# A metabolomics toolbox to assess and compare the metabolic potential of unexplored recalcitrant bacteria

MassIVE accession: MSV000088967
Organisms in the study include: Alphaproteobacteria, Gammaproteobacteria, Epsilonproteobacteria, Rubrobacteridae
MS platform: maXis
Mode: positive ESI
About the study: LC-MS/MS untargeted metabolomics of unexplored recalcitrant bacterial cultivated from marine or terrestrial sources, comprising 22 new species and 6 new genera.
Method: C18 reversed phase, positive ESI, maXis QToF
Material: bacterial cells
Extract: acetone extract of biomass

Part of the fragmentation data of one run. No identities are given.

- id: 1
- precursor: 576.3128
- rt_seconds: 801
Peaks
81.0705 3
95.0857 5
215.1285 12
576.3127 100

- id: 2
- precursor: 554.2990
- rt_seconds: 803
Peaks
121.0755 7
197.1164 4
199.1326 3
215.1281 25
216.1316 2
554.2985 100

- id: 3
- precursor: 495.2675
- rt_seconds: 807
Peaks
185.1178 15
186.1219 5
215.1284 9
495.2675 100

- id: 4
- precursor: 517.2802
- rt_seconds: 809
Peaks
95.0854 5
185.1176 18
199.1325 6
215.1276 9
517.2794 100

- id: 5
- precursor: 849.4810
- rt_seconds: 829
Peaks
849.4810 100

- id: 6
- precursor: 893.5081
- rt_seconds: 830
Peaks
893.5070 100

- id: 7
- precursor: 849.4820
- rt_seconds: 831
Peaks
849.4807 100

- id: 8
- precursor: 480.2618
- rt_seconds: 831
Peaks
199.1331 10
215.1280 8
480.2609 100

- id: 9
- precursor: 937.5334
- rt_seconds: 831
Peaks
937.5338 100

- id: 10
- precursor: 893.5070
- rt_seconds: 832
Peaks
893.5065 100

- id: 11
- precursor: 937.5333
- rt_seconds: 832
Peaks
937.5323 100

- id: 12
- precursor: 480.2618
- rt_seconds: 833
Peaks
199.1331 19
215.1278 13
303.1805 3
480.2606 100

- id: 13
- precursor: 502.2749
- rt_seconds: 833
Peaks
109.1005 2
199.1330 14
200.1357 3
215.1285 7
502.2745 100

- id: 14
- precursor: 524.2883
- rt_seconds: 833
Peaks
199.1330 12
215.1285 5
522.7870 4
524.2871 100

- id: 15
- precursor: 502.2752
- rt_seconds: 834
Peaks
89.0594 3
133.0856 3
199.1334 16
200.1375 3
215.1283 9
502.2752 100

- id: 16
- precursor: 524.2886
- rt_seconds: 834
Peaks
199.1329 14
215.1267 7
522.7868 3
524.2880 100

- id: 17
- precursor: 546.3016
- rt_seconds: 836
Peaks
199.1330 16
200.1364 2
215.1288 7
546.3016 100

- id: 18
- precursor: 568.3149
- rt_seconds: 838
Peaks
199.1334 16
215.1280 5
568.3152 100

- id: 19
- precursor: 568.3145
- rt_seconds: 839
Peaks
199.1333 16
200.1355 3
215.1274 5
568.3138 100

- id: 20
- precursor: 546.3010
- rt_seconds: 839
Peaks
67.0537 3
199.1332 23
215.1275 10
546.3007 100

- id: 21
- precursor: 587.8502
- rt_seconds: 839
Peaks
109.1015 20
199.1331 100
200.1361 19
215.1279 57

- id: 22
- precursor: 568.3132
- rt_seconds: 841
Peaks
199.1333 20
200.1367 5
215.1293 6
568.3154 100

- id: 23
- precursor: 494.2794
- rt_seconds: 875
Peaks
109.1010 5
199.1329 39
494.2766 100

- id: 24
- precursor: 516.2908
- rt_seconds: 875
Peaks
199.1329 33
200.1366 5
516.2903 100

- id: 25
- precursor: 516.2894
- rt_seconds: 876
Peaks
89.0598 4
109.1014 4
199.1324 44
516.2894 100

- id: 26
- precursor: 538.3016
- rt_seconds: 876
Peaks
199.1327 27
200.1363 7
538.3014 100

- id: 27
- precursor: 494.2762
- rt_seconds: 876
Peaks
199.1328 36
200.1356 5
494.2763 100

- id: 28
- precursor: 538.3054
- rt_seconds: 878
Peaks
199.1332 32
200.1362 7
538.3025 100

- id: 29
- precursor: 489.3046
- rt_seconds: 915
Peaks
89.0596 4
325.2752 5
489.3029 100

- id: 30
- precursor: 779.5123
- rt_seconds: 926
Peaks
777.4448 5
777.4908 9
779.5124 100

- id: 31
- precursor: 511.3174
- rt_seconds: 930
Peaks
510.3057 10
510.8112 6
511.3167 100

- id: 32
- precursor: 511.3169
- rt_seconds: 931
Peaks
325.2733 4
511.3161 100

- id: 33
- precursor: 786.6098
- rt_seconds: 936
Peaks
86.0963 14
125.0000 11
184.0734 100
185.0765 6
786.6003 7

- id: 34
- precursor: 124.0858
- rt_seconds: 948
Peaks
83.0600 6
122.0967 14
124.0873 100

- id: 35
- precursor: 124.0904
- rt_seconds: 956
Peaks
83.0602 5
122.0963 15
124.0872 100

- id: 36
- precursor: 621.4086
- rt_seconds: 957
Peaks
621.4131 100

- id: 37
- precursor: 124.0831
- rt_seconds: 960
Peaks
83.0597 6
84.9589 5
122.0968 17
124.0870 100

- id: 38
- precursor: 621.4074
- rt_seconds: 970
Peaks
379.1899 3
621.4121 100

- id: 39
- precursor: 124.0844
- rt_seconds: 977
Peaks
83.0602 5
122.0962 18
124.0869 100

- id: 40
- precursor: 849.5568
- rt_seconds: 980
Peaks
849.5581 100

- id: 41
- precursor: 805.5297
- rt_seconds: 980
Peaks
749.5129 5
805.5323 100

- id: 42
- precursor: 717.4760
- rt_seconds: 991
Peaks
307.2647 3
717.4753 100

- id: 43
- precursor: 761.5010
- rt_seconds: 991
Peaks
184.0733 4
761.5007 100

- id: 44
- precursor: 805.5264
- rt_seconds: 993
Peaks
307.2643 3
749.5077 3
805.5270 100

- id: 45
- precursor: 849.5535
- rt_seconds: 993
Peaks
849.5518 100

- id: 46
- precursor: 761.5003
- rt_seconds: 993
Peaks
184.0742 4
307.2631 3
761.5015 100

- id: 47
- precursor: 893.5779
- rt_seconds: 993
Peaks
621.4124 4
893.5806 100

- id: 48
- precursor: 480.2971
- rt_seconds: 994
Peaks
478.2797 4
478.7814 4
480.2973 100

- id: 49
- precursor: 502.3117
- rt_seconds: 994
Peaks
307.2640 12
308.2668 3
500.2959 5
502.3099 100

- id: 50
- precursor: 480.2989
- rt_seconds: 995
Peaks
480.2973 100

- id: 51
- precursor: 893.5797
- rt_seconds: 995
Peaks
372.2732 5
621.4125 5
893.5781 100

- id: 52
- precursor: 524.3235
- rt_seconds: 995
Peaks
439.2400 4
524.3232 100

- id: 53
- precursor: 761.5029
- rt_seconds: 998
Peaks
307.2656 3
761.5027 100

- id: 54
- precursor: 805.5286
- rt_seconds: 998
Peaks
307.2636 2
625.5179 2
749.5084 2
805.5289 100

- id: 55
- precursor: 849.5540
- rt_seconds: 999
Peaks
307.2627 2
849.5534 100

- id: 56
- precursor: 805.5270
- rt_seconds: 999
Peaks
307.2638 3
749.5085 2
805.5268 100

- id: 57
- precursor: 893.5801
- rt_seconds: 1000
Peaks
621.4124 3
893.5787 100

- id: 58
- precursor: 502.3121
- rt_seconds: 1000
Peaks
89.0593 3
307.2641 6
502.3117 100

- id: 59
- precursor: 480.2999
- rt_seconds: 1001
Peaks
95.0848 3
307.2637 4
480.2988 100

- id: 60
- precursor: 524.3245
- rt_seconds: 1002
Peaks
524.3243 100
